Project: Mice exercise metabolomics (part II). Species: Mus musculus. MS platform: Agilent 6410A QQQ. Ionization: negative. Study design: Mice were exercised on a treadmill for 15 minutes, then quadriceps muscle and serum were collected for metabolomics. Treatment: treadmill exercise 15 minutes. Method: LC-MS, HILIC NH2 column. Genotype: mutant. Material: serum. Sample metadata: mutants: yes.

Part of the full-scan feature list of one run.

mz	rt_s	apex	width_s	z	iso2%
173.106	746	9.1e2	5	-	-
261.058	747	2.5e3	101	1	-
285.101	747	1.4e3	61	-	-
331.109	747	1.1e3	10	-	-
193.055	748	9.4e2	8	-	-
194.909	749	1.1e3	29	-	-
337.079	750	1.8e3	10	-	-
256.236	750	1.1e3	41	-	-
325.020	751	2.7e3	71	-	-
94.928	751	1.1e3	14	-	-
316.064	752	9.4e2	30	-	-
263.055	753	1.2e3	93	-	-
172.833	753	1.1e3	63	-	-
276.051	756	1.0e3	33	-	-
331.110	757	1.1e3	11	-	-
327.017	758	1.3e3	26	-	-
174.956	759	1.3e3	32	-	-
288.069	759	9.5e2	50	-	-
132.869	759	8.7e2	66	-	-
234.924	760	1.5e3	39	-	-
345.091	761	1.8e3	20	-	-
136.935	762	7.8e2	35	-	-
195.042	763	8.0e2	14	-	-
248.045	764	2.0e3	88	-	-
330.080	765	9.9e2	50	-	-
316.063	765	9.2e2	15	-	-
329.094	766	9.7e2	42	-	-
274.053	767	2.8e3	62	-	-
193.053	767	1.0e3	14	-	-
258.922	768	1.2e3	44	-	-
268.902	770	8.3e2	42	-	-
339.036	771	1.6e3	61	-	-
331.108	771	1.1e3	16	-	-
208.073	771	9.2e2	29	-	-
316.068	771	8.0e2	16	-	-
173.103	771	7.7e2	11	-	-
209.935	772	1.1e3	35	-	-
170.834	773	1.2e3	68	-	-
137.037	774	2.5e3	10	-	-
388.134	774	9.8e2	48	-	-
503.278	775	8.5e2	32	-	-
503.271	776	7.8e2	10	-	-
333.063	777	1.2e3	8	-	-
357.105	778	3.4e3	8	-	-
136.938	778	9.1e2	28	-	-
160.843	779	2.5e3	195	-	-
364.891	779	7.9e2	16	-	-
195.812	780	3.6e3	120	-	-
287.911	780	1.0e3	38	-	-
159.845	780	9.0e2	33	-	-
271.156	780	8.7e2	9	-	-
239.118	781	1.2e3	17	-	-
209.936	781	1.1e3	18	-	-
250.982	782	1.3e3	63	-	-
347.092	783	9.2e2	26	-	-
132.870	783	9.2e2	20	-	-
174.958	783	7.9e2	16	-	-
252.979	783	7.8e2	14	-	-
288.910	784	2.6e3	68	-	-
967.002	784	2.1e3	229	1	-
472.251	784	8.8e2	30	-	-
168.838	784	8.4e2	25	-	-
316.065	784	8.4e2	17	-	-
116.964	784	8.3e2	12	-	-
513.298	785	8.7e2	23	-	-
199.170	786	9.3e2	9	-	-
162.840	787	2.7e3	166	-	-
164.837	787	8.7e2	113	-	-
276.052	787	8.5e2	17	-	-
193.056	789	8.6e2	54	-	-
174.961	790	9.8e2	11	-	-
114.023	791	1.7e3	9	-	-
136.893	791	1.4e3	60	-	-
205.965	791	7.8e2	7	-	-
88.043	792	2.5e3	7	-	-
303.025	792	2.2e3	5	-	-
169.988	792	2.0e3	8	-	-
115.080	792	1.1e3	19	-	-
191.987	793	1.5e3	11	-	-
211.974	793	1.5e3	8	-	-
71.016	793	1.3e3	8	-	-
194.908	793	1.2e3	50	-	-
227.946	793	9.4e2	9	-	-
124.010	794	1.2e3	37	-	-
116.967	794	8.4e2	18	-	-
261.060	795	1.8e3	13	-	-
157.127	795	1.5e3	9	-	-
234.927	795	9.6e2	9	-	-
446.225	797	8.3e2	11	-	-
171.141	799	9.7e2	33	-	-
225.988	800	1.7e3	11	-	-
258.924	800	8.0e2	24	-	-
353.037	801	3.3e3	8	1	-
129.036	801	1.8e3	10	-	-
221.977	801	1.5e3	9	-	-
337.065	801	1.4e3	7	-	-
390.995	801	1.3e3	6	-	-
241.962	802	2.9e3	12	-	-
353.039	802	2.8e3	10	1	-
102.058	802	2.7e3	8	-	-
369.012	802	2.3e3	6	-	-
375.023	802	1.6e3	8	-	-
221.980	802	1.6e3	9	-	-
257.937	802	1.5e3	9	-	-
259.933	802	9.0e2	7	-	-
243.960	803	1.2e3	9	-	-
186.002	803	8.8e2	7	-	-
523.078	805	1.8e3	8	-	-
525.075	806	8.8e2	10	-	-
115.077	806	8.7e2	57	-	-
487.100	807	1.5e3	10	-	-
428.028	807	9.2e2	10	-	-
157.125	808	1.5e3	93	-	-
288.911	808	1.3e3	26	-	-
489.276	808	1.0e3	36	-	-
210.933	809	2.0e3	35	-	-
170.835	809	8.5e2	11	-	-
276.051	810	9.9e2	25	-	-
172.960	811	3.5e3	20	-	-
433.297	811	8.0e2	31	-	-
234.925	811	7.9e2	15	-	-
720.061	812	1.8e3	10	1	44
562.037	812	9.5e2	9	-	-
736.034	813	2.7e3	9	1	46
578.016	813	2.3e3	11	1	-
160.063	813	1.9e3	8	-	-
576.031	813	1.7e3	11	1	-
263.057	813	9.2e2	8	-	-
388.133	813	8.3e2	15	-	-
698.080	813	8.0e2	11	-	-
288.069	814	7.9e2	31	-	-
250.982	815	1.2e3	22	-	-
239.116	815	8.3e2	30	-	-
529.289	815	8.1e2	31	-	-
325.021	816	2.1e3	75	-	-
331.107	816	1.3e3	43	-	-
330.083	816	8.9e2	40	-	-
199.806	817	2.2e3	146	-	-
345.091	818	1.6e3	30	-	-
501.265	818	8.3e2	32	-	-
470.257	819	1.5e3	20	-	-
444.241	819	7.7e2	36	-	-
261.058	820	1.7e3	42	-	-
156.991	820	1.0e3	7	-	-
274.054	821	2.2e3	25	-	-
388.130	824	9.2e2	7	-	-
154.943	825	1.9e3	10	-	-
248.046	825	1.8e3	34	-	-
250.979	825	1.3e3	19	-	-
327.020	827	9.9e2	30	-	-
623.351	828	1.8e3	9	1	-
156.991	828	9.2e2	10	-	-
339.036	830	1.5e3	52	-	-
164.838	830	9.1e2	39	-	-
220.887	831	9.9e2	14	-	-
263.052	833	9.9e2	34	-	-
388.138	836	8.1e2	10	-	-
193.057	837	8.2e2	34	-	-
345.093	838	1.1e3	5	-	-
210.927	839	9.1e2	12	-	-
280.996	840	8.2e2	11	-	-
419.065	841	9.2e2	34	-	-
288.072	843	8.3e2	12	-	-
621.336	844	2.8e3	11	1	18
489.281	844	9.5e2	23	-	-
96.972	845	1.0e3	16	-	-
242.084	845	9.8e2	7	-	-
304.776	846	9.3e2	14	-	-
168.045	847	2.9e3	14	-	-
218.036	847	1.2e3	15	-	-
261.057	849	1.5e3	26	-	-
124.009	850	1.3e3	90	-	-
242.081	850	8.6e2	19	-	-
595.320	851	1.8e3	14	-	-
154.946	854	2.5e3	62	-	-
225.100	855	1.5e3	28	-	-
285.103	858	9.4e2	38	-	-
331.103	859	8.8e2	8	-	-
210.927	859	8.6e2	15	-	-
198.908	859	8.0e2	5	-	-
327.020	860	9.3e2	19	-	-
176.047	861	1.0e3	65	-	-
250.976	863	7.9e2	9	-	-
156.914	865	1.1e3	29	-	-
232.927	866	1.5e3	16	-	-
230.847	866	1.4e3	30	-	-
188.904	866	1.1e3	29	-	-
134.930	866	1.0e3	22	-	-
296.819	867	8.5e2	18	-	-
192.958	867	7.8e2	21	-	-
220.889	868	2.2e3	41	-	-
366.758	868	8.5e2	11	-	-
172.883	869	1.0e3	14	-	-
225.099	870	1.3e3	13	-	-
292.830	870	1.2e3	19	-	-
445.054	871	1.6e3	9	-	-
198.909	871	9.6e2	11	-	-
425.075	872	1.2e3	13	-	-
176.049	872	1.1e3	10	-	-
370.755	872	9.5e2	27	-	-
